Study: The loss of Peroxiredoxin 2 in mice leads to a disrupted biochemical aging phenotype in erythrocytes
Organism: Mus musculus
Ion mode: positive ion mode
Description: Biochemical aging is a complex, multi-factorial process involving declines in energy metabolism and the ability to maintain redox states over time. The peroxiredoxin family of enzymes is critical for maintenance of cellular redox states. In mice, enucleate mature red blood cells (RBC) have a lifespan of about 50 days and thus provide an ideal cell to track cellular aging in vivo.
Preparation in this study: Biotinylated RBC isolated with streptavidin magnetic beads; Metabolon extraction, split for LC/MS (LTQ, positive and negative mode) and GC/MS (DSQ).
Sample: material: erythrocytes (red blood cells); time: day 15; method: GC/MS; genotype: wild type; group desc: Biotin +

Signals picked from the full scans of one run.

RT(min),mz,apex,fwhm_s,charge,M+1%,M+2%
4.16,207.1,1.3e6,1,1,24,13
4.22,86.1,9.0e5,1,1,7,-
4.22,115.0,7.6e5,1,-,-,-
4.22,75.1,5.3e5,2,-,-,-
4.22,131.2,4.0e5,1,1,14,-
4.31,207.1,1.2e6,1,1,19,12
4.34,174.2,8.7e5,1,1,13,8
4.34,130.1,7.3e5,1,-,-,-
4.36,116.4,1.3e6,2,-,-,-
4.36,145.1,3.2e5,2,-,-,-
4.36,73.0,2.0e7,1,1,10,10
4.36,147.1,1.6e7,1,1,15,8
4.36,117.1,1.4e7,1,1,10,4
4.36,191.1,2.9e6,1,-,-,-
4.36,66.0,2.1e6,1,-,-,-
4.36,190.2,2.0e6,1,-,-,-
4.36,72.1,1.8e6,2,-,-,-
4.36,133.0,1.4e6,1,1,17,9
4.36,145.8,1.2e6,2,-,-,-
4.36,59.1,8.9e5,1,-,-,-
4.36,192.1,8.1e5,1,-,-,-
4.36,88.3,8.1e5,1,-,-,-
4.36,219.2,5.9e5,1,1,22,17
4.36,58.1,5.0e5,1,-,-,-
4.36,55.1,4.7e5,2,-,-,-
4.36,189.2,4.6e5,1,-,-,-
4.36,71.2,4.5e5,1,-,-,-
4.36,66.9,3.5e5,1,-,-,-
4.36,115.1,3.5e5,1,-,-,-
4.36,61.1,3.4e5,1,1,9,-
4.36,57.1,3.1e5,1,-,-,-
4.36,87.1,3.0e5,1,-,-,-
4.36,101.1,3.0e5,1,-,-,-
4.36,193.2,2.9e5,1,1,23,-
4.37,146.2,1.4e6,1,-,-,-
4.37,131.1,4.8e5,2,-,-,-
4.37,88.1,4.6e5,1,-,-,-
4.43,221.1,6.9e5,1,-,-,-
4.47,73.0,1.6e7,1,1,8,6
4.47,147.1,3.5e6,1,1,15,8
4.47,103.1,2.8e6,1,1,13,5
4.47,192.1,2.3e6,1,1,17,10
4.47,77.0,1.6e6,1,1,8,4
4.47,272.1,7.2e5,1,1,20,9
4.47,188.2,5.9e5,2,-,-,-
4.47,242.1,5.4e5,1,1,18,9
4.47,100.0,5.2e5,1,-,-,-
4.47,56.1,3.8e5,1,-,-,-
4.47,59.1,3.4e5,1,-,-,-
4.47,145.9,3.3e5,2,-,-,-
4.47,71.2,3.0e5,1,-,-,-
4.47,58.1,2.9e5,2,-,-,-
4.47,72.0,1.4e6,1,-,-,-
4.47,146.5,4.8e5,2,-,-,-
4.48,225.1,3.0e5,2,1,27,9
4.61,147.1,5.6e5,3,-,-,-
4.70,143.1,2.6e6,1,1,14,6
4.70,188.2,6.3e5,1,-,-,-
4.70,70.1,5.1e5,1,-,-,-
4.70,203.2,4.2e5,1,-,-,-
4.70,74.1,3.1e5,1,-,-,-
4.70,75.0,9.0e5,1,-,-,-
4.74,126.0,6.8e5,1,-,-,-
4.74,195.9,5.5e5,1,-,-,-
4.74,86.1,2.0e8,1,1,6,-
4.74,73.0,9.3e7,1,1,8,5
4.74,85.1,3.0e7,2,-,-,-
4.74,198.1,2.8e7,1,1,13,4
4.74,77.0,2.4e7,1,1,12,5
4.74,58.1,1.8e7,1,-,-,-
4.74,56.1,1.6e7,1,-,-,-
4.74,72.0,1.3e7,2,-,-,-
4.74,70.1,1.0e7,1,-,-,-
4.74,57.1,1.0e7,1,-,-,-
4.74,127.1,6.4e6,1,1,11,7
4.74,120.0,5.8e6,1,1,11,4
4.74,84.1,4.9e6,1,-,-,-
4.74,130.1,4.0e6,1,-,-,-
4.74,69.0,4.0e6,1,-,-,-
4.74,71.1,3.9e6,1,-,-,-
4.74,170.1,3.1e6,1,1,13,8
4.74,255.2,2.8e6,1,1,18,5
4.74,59.1,2.7e6,1,-,-,-
4.74,76.1,2.6e6,1,-,-,-
4.74,55.1,2.2e6,1,-,-,-
4.74,113.1,2.1e6,1,1,13,-
4.74,54.1,1.8e6,1,-,-,-
4.74,196.8,1.7e6,1,-,-,-
4.74,63.0,1.4e6,1,-,-,-
4.74,143.0,1.4e6,1,1,17,21
4.74,83.2,1.2e6,2,-,-,-
4.74,99.1,1.2e6,1,-,-,-
4.74,270.2,1.1e6,1,1,18,6
4.74,131.1,9.4e5,1,-,-,-
4.74,100.1,8.8e5,2,-,-,-
4.74,107.0,8.0e5,1,-,-,-
4.74,149.1,8.0e5,1,1,12,7
4.74,68.1,6.4e5,1,-,-,-
4.74,104.1,6.3e5,1,-,-,-
4.74,169.3,5.9e5,1,-,-,-
4.74,50.4,5.4e5,1,-,-,-
4.74,269.1,5.2e5,1,-,-,-
4.74,50.9,4.9e5,1,-,-,-
4.74,81.0,4.9e5,2,-,-,-
4.74,97.1,4.9e5,1,-,-,-
4.74,53.0,4.8e5,1,-,-,-
4.74,60.1,4.3e5,1,-,-,-
4.74,195.0,4.3e5,1,-,-,-
4.74,82.3,4.3e5,2,-,-,-
4.74,61.1,3.9e5,2,-,-,-
4.74,96.1,3.7e5,2,-,-,-
4.74,62.1,3.2e5,1,-,-,-
4.74,254.3,2.8e5,2,-,-,-
4.75,119.1,6.8e5,1,-,-,-
4.75,135.1,3.2e5,2,-,-,-
4.75,118.1,2.9e5,2,-,-,-
4.76,116.1,5.9e6,1,1,10,-
4.76,147.1,1.4e6,2,-,-,-
4.76,115.2,7.8e5,2,-,-,-
4.76,148.1,3.5e5,2,-,-,-
4.76,146.4,3.2e5,2,-,-,-
4.76,190.2,3.7e5,1,-,-,-
4.78,170.2,3.7e5,1,1,11,7
4.84,86.2,3.1e5,2,-,-,-
4.86,61.0,3.0e5,1,-,-,-
4.86,75.0,1.3e6,1,-,-,-
4.86,67.1,1.1e6,1,1,12,-
4.86,55.1,1.1e6,1,-,-,-
4.86,82.1,9.5e5,1,-,-,-
4.86,81.1,7.1e5,1,-,-,-
4.86,59.1,5.2e5,1,-,-,-
4.86,83.1,4.6e5,1,-,-,-
4.86,54.1,3.4e5,1,-,-,-
4.89,73.0,2.4e6,2,1,13,-
4.89,143.1,1.9e6,1,1,17,6
4.89,70.1,4.5e5,1,-,-,-
4.89,72.1,3.9e5,2,-,-,-
4.89,203.2,2.8e5,1,1,20,25
4.90,195.2,5.3e5,1,1,13,-
4.92,102.1,1.6e6,1,1,14,5
4.92,147.1,1.3e6,1,1,14,10
5.02,130.1,5.7e5,1,-,-,-
5.02,72.2,3.3e5,3,-,-,-
5.02,73.0,2.3e6,3,1,12,-
5.02,188.2,4.8e5,1,1,22,-
5.02,174.2,4.4e5,1,1,10,-
5.04,267.1,2.9e5,2,-,-,-
5.09,73.0,2.5e6,2,-,-,-
5.09,158.2,1.6e6,1,1,10,4
5.09,116.1,7.5e5,1,1,11,10
5.09,186.2,4.4e5,1,1,21,-
5.09,157.4,3.1e5,1,-,-,-
5.10,86.2,1.2e6,1,1,8,-
5.11,72.1,3.1e5,4,-,-,-
5.13,191.1,5.2e5,2,-,-,-
5.23,192.2,2.9e5,1,-,-,-
5.31,281.1,3.3e5,2,-,-,-
5.32,91.1,3.3e6,1,-,-,-
5.32,92.1,1.9e6,1,1,10,1
5.32,148.2,1.0e6,1,1,19,-
5.32,105.1,4.2e5,1,-,-,-
5.32,65.1,3.4e5,1,-,-,-
5.43,73.0,5.7e6,1,1,9,9
5.43,221.1,2.2e6,1,-,-,-
5.43,147.1,1.0e6,1,1,20,13
5.43,248.1,8.3e5,1,-,-,-
5.43,225.2,7.8e5,1,1,22,17
5.43,222.1,6.1e5,1,-,-,-
5.43,336.2,4.6e5,1,1,37,21
5.43,151.1,4.2e5,1,-,-,-
5.43,223.1,3.2e5,1,-,-,-
5.43,72.0,3.0e5,2,-,-,-
5.43,72.3,6.0e5,1,-,-,-
5.45,70.1,2.8e5,2,-,-,-
5.46,126.2,5.2e5,2,-,-,-
5.46,58.1,3.8e5,1,-,-,-
5.57,73.0,5.6e6,1,1,10,-
5.57,221.1,3.6e6,1,-,-,-
5.57,225.1,2.0e6,1,1,23,13
5.57,248.1,1.1e6,1,1,21,14
5.57,222.2,1.0e6,1,-,-,-
5.57,207.1,9.9e5,2,1,21,19
5.57,223.2,4.8e5,1,-,-,-
5.57,77.0,4.7e5,2,-,-,-
5.57,224.2,4.4e5,2,-,-,-
5.57,205.2,4.3e5,1,-,-,-
5.57,220.1,3.7e5,1,-,-,-
5.57,336.0,2.9e5,2,1,19,30
5.57,191.1,2.8e5,1,-,-,-
5.57,147.1,9.9e5,2,1,16,14
5.57,72.1,6.3e5,1,-,-,-
5.57,100.0,3.9e5,1,1,14,5
5.63,198.1,1.2e6,1,1,10,6
5.64,147.1,2.8e6,1,1,17,9
5.64,77.0,5.5e5,2,-,-,-
5.64,73.0,5.5e6,2,1,9,9
5.64,151.1,6.4e5,1,1,15,-
5.64,192.1,5.4e5,1,-,-,-
5.64,103.0,4.4e5,1,-,-,-
5.64,174.2,4.1e5,1,1,17,27
5.64,71.8,3.6e5,1,-,-,-
5.65,281.2,3.0e5,2,-,-,-
5.70,100.2,3.0e5,1,-,-,-
5.80,211.2,5.2e5,2,1,10,15
5.82,174.2,1.9e6,1,1,16,6
5.82,73.1,1.7e6,1,-,-,-
5.85,146.8,3.5e5,2,-,-,-
5.99,146.3,5.4e5,2,-,-,-
5.99,147.1,2.0e6,2,1,20,9
5.99,189.1,1.1e6,2,-,-,-
5.99,171.1,5.6e5,1,1,17,18
5.99,190.2,3.2e5,1,-,-,-
5.99,75.0,3.1e5,3,-,-,-
5.99,66.0,3.0e5,1,-,-,-
6.09,72.5,3.3e5,1,-,-,-
6.13,100.2,9.8e5,1,1,10,-
6.14,170.2,4.7e5,1,1,17,-
6.19,297.2,5.5e6,2,-,-,-
6.19,313.2,3.0e6,2,-,-,-
6.19,71.5,1.2e6,1,-,-,-
6.19,132.2,1.0e6,2,-,-,-
6.19,293.1,6.2e5,1,-,-,-
6.19,146.2,6.0e5,1,-,-,-
6.19,120.1,4.6e5,1,-,-,-
6.19,292.3,4.5e5,2,-,-,-
6.19,90.3,3.8e5,2,-,-,-
6.19,317.0,3.7e5,2,1,35,7
6.19,89.0,3.7e5,2,-,-,-
6.19,130.4,3.3e5,2,-,-,-
6.19,180.1,3.0e5,2,-,-,-
6.20,299.1,1.7e8,1,1,22,12
6.20,73.0,5.8e7,1,1,8,6
6.20,314.1,1.8e7,1,1,27,13
6.20,133.0,1.1e7,1,1,18,-
6.20,283.1,9.6e6,1,1,23,14
6.20,207.1,9.0e6,1,1,19,20
6.20,211.0,8.1e6,1,1,17,9
6.20,297.9,7.7e6,1,-,-,-
6.20,147.1,6.3e6,1,1,18,10
6.20,193.0,6.3e6,1,1,21,20
6.20,191.0,5.9e6,1,-,-,-
6.20,91.1,3.5e6,1,-,-,-
6.20,225.1,3.5e6,1,1,26,28
6.20,135.0,3.3e6,1,1,15,-
6.20,296.7,3.1e6,2,-,-,-
6.20,296.1,2.6e6,2,-,-,-
6.20,92.1,2.6e6,1,1,9,1
6.20,131.1,2.5e6,2,-,-,-
6.20,59.1,2.2e6,2,1,10,29
6.20,205.2,2.1e6,2,-,-,-
6.20,189.0,1.9e6,1,-,-,-
6.20,119.0,1.9e6,1,-,-,-
6.20,115.0,1.8e6,2,-,-,-
6.20,192.1,1.8e6,1,-,-,-
6.20,295.3,1.6e6,2,-,-,-
6.20,77.0,1.5e6,2,-,-,-
6.20,181.0,1.4e6,1,1,22,-
6.20,117.0,1.2e6,2,-,-,-
6.20,221.1,1.2e6,1,1,27,-
6.20,294.4,1.1e6,2,-,-,-
6.20,210.1,1.1e6,1,-,-,-
6.20,103.0,1.1e6,2,-,-,-
6.20,137.0,1.1e6,2,1,17,9
6.20,121.0,9.7e5,1,-,-,-
6.20,151.1,9.6e5,1,1,18,18
6.20,190.1,9.3e5,2,-,-,-
6.20,269.1,9.2e5,1,1,23,17
6.20,162.2,9.0e5,1,-,-,-
6.20,179.0,8.3e5,1,-,-,-
6.20,105.0,8.2e5,1,-,-,-
6.20,165.0,8.1e5,1,-,-,-
6.20,293.7,7.5e5,2,-,-,-
6.20,177.1,7.1e5,2,-,-,-
6.20,57.1,6.0e5,1,-,-,-
6.20,224.2,5.7e5,1,-,-,-
6.20,70.1,5.3e5,2,-,-,-
6.20,267.1,5.3e5,1,-,-,-
6.20,58.1,5.2e5,1,-,-,-
6.20,116.1,5.2e5,1,-,-,-
6.20,183.0,5.1e5,1,1,13,-
6.20,167.0,4.9e5,2,-,-,-
6.20,255.1,4.6e5,1,1,27,10
6.20,163.1,4.5e5,1,-,-,-
6.20,223.2,4.2e5,2,-,-,-
6.20,253.0,4.0e5,1,-,-,-
6.20,104.1,3.8e5,1,-,-,-
6.20,123.0,3.8e5,2,1,8,-
6.20,86.9,3.6e5,2,-,-,-
6.20,55.1,3.6e5,1,-,-,-
6.20,204.2,3.5e5,2,-,-,-
6.20,65.1,3.5e5,2,-,-,-
6.20,145.1,3.5e5,1,-,-,-
6.20,291.8,3.3e5,1,-,-,-
6.20,197.1,3.3e5,1,1,22,11
6.20,178.1,3.2e5,2,-,-,-
6.20,107.0,3.2e5,1,-,-,-
6.20,203.1,3.0e5,1,-,-,-
6.20,56.1,3.0e5,2,-,-,-
6.20,129.4,3.0e5,1,-,-,-
6.20,85.1,2.9e5,1,-,-,-
6.20,72.1,4.0e6,2,-,-,-
6.20,71.1,1.2e6,1,-,-,-
6.20,206.1,9.0e5,2,-,-,-
6.20,311.9,7.3e5,2,-,-,-
6.20,146.0,7.1e5,1,-,-,-
6.20,282.2,5.7e5,2,-,-,-
6.20,118.1,3.8e5,2,-,-,-
6.20,311.0,2.9e5,2,-,-,-
6.23,127.1,6.5e5,1,-,-,-
6.24,170.2,3.8e5,1,1,21,-
6.42,73.0,1.9e6,2,1,10,-
6.42,72.3,4.3e5,2,-,-,-
6.43,142.2,1.4e6,1,1,14,-
6.46,112.1,1.5e6,2,1,12,2
6.46,224.2,6.7e5,1,1,12,-
6.46,98.1,5.7e5,2,1,10,-
6.46,56.1,5.7e5,2,-,-,-
6.46,69.1,4.0e5,2,-,-,-
6.50,174.2,3.4e5,1,1,15,7
6.54,73.0,1.2e6,2,-,-,-
6.54,282.2,6.2e5,1,1,21,5
6.54,267.2,3.1e5,1,1,19,11
6.75,295.2,3.7e5,2,1,32,18
6.76,73.0,3.6e6,2,1,7,-
6.76,207.1,2.1e6,2,-,-,-
6.77,208.1,4.6e5,2,-,-,-
6.77,299.1,2.9e5,2,-,-,-
6.91,204.2,2.2e6,1,1,18,10
6.91,218.2,1.3e6,1,1,22,10
6.91,73.0,2.3e6,2,-,-,-
6.91,147.1,7.0e5,2,1,17,12
6.91,100.1,3.2e5,1,-,-,-
6.91,74.1,3.1e5,2,-,-,-
6.91,188.2,3.0e5,1,-,-,-
6.92,241.2,2.1e6,1,1,16,9
6.92,256.2,5.8e5,1,1,16,-
6.92,75.0,4.3e5,2,-,-,-
7.04,72.1,3.4e5,2,-,-,-
7.04,75.0,3.3e5,2,-,-,-
7.04,216.2,3.2e5,1,-,-,-
7.10,112.1,7.2e5,1,1,16,-
7.11,73.1,1.0e6,2,1,12,-
7.11,218.2,4.2e5,1,-,-,-
7.11,117.1,3.0e5,1,1,9,-
7.12,86.1,4.0e5,1,1,8,8
7.41,126.1,1.2e6,1,1,14,-
7.83,90.2,3.2e5,2,-,-,-
7.83,91.1,3.5e6,1,-,-,-
7.83,92.1,3.2e6,1,1,10,-
7.83,190.2,8.8e5,2,-,-,-
7.83,57.1,5.6e5,1,1,7,-
7.83,105.1,4.0e5,1,1,7,-
7.83,65.1,3.2e5,1,-,-,-
7.84,73.0,1.8e6,1,1,8,11
7.84,281.1,7.8e5,1,-,-,-
7.84,282.1,2.9e5,1,-,-,-
7.84,147.1,8.3e5,2,1,17,-
7.89,73.0,1.2e6,1,1,11,-
7.89,147.1,7.9e5,2,-,-,-
8.08,196.2,7.3e6,1,1,19,5
8.08,73.0,3.2e6,1,-,-,-
8.08,270.2,4.9e5,1,1,25,8
8.08,75.0,3.9e5,1,-,-,-
8.08,77.1,5.2e5,1,1,12,7
8.08,74.1,4.5e5,1,-,-,-
8.08,195.1,4.3e5,2,-,-,-
8.08,72.1,3.4e5,1,-,-,-
8.08,194.2,3.3e5,1,-,-,-
8.12,232.2,3.6e5,1,1,23,6
8.15,156.1,3.6e6,1,1,11,7
8.15,147.1,9.3e5,2,-,-,-
8.15,230.2,3.0e5,2,-,-,-
8.16,73.0,2.8e6,1,1,10,12
8.16,155.2,7.0e5,1,-,-,-
8.22,146.9,3.0e5,2,-,-,-
8.67,73.1,5.2e5,2,-,-,-
8.77,73.0,5.2e5,2,-,-,-
8.80,142.2,4.8e5,1,1,17,7
8.83,128.2,3.4e5,1,-,-,-
8.83,73.0,1.7e6,1,-,-,-
8.83,246.2,1.4e6,1,1,24,9
8.83,147.1,6.1e5,2,-,-,-
8.83,75.0,3.0e5,2,-,-,-
9.09,451.1,6.1e5,1,1,32,15
9.09,73.1,6.8e5,1,1,13,-
9.30,92.1,3.1e6,1,1,7,1
9.30,91.1,2.4e6,1,-,-,-
9.30,218.2,7.2e5,1,1,17,2
9.36,73.0,3.9e6,1,1,9,12
9.36,277.2,3.6e6,1,1,22,4
9.36,292.3,1.3e6,1,1,26,9
9.36,221.2,6.7e5,1,1,25,4
9.36,57.1,7.5e5,1,-,-,-
9.42,73.1,4.1e5,2,-,-,-
9.57,227.1,1.9e6,1,-,-,-
9.57,203.2,1.4e6,1,1,20,10
9.57,317.2,4.3e5,2,-,-,-
9.57,216.0,3.9e5,1,-,-,-
9.57,126.1,3.3e5,1,-,-,-
9.57,211.1,3.1e5,1,-,-,-
